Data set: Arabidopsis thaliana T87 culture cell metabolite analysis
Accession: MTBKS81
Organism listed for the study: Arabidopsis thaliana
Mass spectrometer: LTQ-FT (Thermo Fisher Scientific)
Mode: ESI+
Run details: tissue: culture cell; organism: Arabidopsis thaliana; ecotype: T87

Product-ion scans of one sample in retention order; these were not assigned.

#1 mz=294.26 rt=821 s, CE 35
249.04 999
250.06 90
173.13 27

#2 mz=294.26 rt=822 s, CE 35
249.04 999
250.11 94
173.09 25

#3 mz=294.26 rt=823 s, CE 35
249.09 999
250.06 85
173.04 20

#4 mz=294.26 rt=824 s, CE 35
249.04 999
250.13 89
173.01 21

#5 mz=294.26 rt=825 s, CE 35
249.08 999
250.11 114
173.05 26

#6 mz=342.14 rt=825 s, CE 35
180.12 999
181.16 26

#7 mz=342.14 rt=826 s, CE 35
180.07 999
181.05 22

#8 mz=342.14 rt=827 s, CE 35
180.10 999
181.09 26

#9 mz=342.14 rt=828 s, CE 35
180.08 999
181.08 26

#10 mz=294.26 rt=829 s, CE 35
248.99 999
250.09 110
173.05 17

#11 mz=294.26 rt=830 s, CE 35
249.05 999
250.09 83
173.03 20

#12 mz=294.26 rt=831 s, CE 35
249.01 999
250.08 99
173.08 29

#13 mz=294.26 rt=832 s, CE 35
249.00 999
250.06 112
173.02 27

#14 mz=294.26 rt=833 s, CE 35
249.00 999
250.00 88
173.03 21

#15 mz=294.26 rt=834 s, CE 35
249.07 999
250.15 94
173.15 24

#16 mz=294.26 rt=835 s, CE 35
249.02 999
250.05 121
173.14 22

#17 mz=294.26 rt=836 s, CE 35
249.04 999
250.04 121
172.65 16
173.36 12

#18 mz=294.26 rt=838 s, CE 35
249.06 999
250.04 93
173.00 21

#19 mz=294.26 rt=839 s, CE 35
249.09 999
250.09 108
173.15 24

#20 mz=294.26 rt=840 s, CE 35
249.08 999
250.09 98
173.08 21

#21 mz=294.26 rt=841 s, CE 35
249.07 999
250.15 96
172.93 21

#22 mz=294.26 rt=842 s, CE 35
249.03 999
250.03 103
173.01 25

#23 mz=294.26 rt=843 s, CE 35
249.01 999
250.04 89
173.14 24

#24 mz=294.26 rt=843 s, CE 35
249.06 999
250.14 91
173.04 25

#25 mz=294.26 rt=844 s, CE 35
249.01 999
250.09 112
173.11 24

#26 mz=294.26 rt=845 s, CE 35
249.05 999
250.10 82
172.96 21

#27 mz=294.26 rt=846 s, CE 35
249.02 999
250.06 128
173.02 25

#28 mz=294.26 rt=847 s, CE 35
249.06 999
250.11 103
173.09 16
286.86 12

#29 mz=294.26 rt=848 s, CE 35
249.01 999
250.12 93
173.03 27

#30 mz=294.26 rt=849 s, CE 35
249.02 999
250.02 103
173.00 19
286.81 16

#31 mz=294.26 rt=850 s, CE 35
249.02 999
250.09 109
172.95 23

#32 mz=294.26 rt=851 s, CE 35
249.05 999
250.08 112
173.09 31

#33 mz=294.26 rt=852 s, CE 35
249.02 999
250.06 98
173.09 26

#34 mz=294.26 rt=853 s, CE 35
249.05 999
250.08 105
173.15 24

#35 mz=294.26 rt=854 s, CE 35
249.06 999
250.14 100
173.12 21

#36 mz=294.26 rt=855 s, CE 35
248.98 999
250.14 105
173.09 22

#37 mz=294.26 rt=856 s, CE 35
248.99 999
250.06 109
172.98 26

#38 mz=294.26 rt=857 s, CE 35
249.05 999
250.07 87
172.98 29

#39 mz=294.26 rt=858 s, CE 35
249.03 999
250.03 107
172.98 27

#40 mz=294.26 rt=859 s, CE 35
249.07 999
250.17 125
173.06 29

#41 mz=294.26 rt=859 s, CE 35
249.07 999
250.14 112
173.04 24

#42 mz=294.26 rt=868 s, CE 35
249.08 999
250.06 114
173.03 21

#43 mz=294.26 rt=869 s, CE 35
249.03 999
250.02 89
173.16 22

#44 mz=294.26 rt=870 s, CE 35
249.05 999
250.16 76
173.09 24

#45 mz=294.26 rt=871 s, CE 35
249.01 999
250.18 103
173.05 27

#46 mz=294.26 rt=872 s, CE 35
249.07 999
250.15 107
173.13 24

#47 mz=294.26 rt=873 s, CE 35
249.04 999
250.16 86
173.09 23

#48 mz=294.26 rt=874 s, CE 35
249.10 999
250.10 97
173.02 21

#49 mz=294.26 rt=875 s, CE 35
249.06 999
250.04 73
173.18 26

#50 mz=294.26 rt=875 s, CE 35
249.02 999
250.04 110
173.11 22

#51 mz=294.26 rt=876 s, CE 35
249.01 999
250.08 99
172.98 25

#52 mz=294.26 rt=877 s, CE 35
249.06 999
250.07 108
173.11 21

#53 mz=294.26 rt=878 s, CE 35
249.07 999
250.16 90
173.14 22

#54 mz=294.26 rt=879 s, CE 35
249.03 999
250.14 103
172.99 26

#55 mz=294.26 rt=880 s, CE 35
249.03 999
250.19 108
173.19 26

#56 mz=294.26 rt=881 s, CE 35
249.02 999
250.11 115
173.07 17

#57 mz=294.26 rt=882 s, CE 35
249.05 999
250.02 112
173.02 24

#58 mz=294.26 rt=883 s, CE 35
249.08 999
250.15 118
173.09 23

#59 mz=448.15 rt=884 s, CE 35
286.10 999
430.09 35
287.14 33

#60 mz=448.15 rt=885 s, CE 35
286.08 999
430.09 37
287.13 29
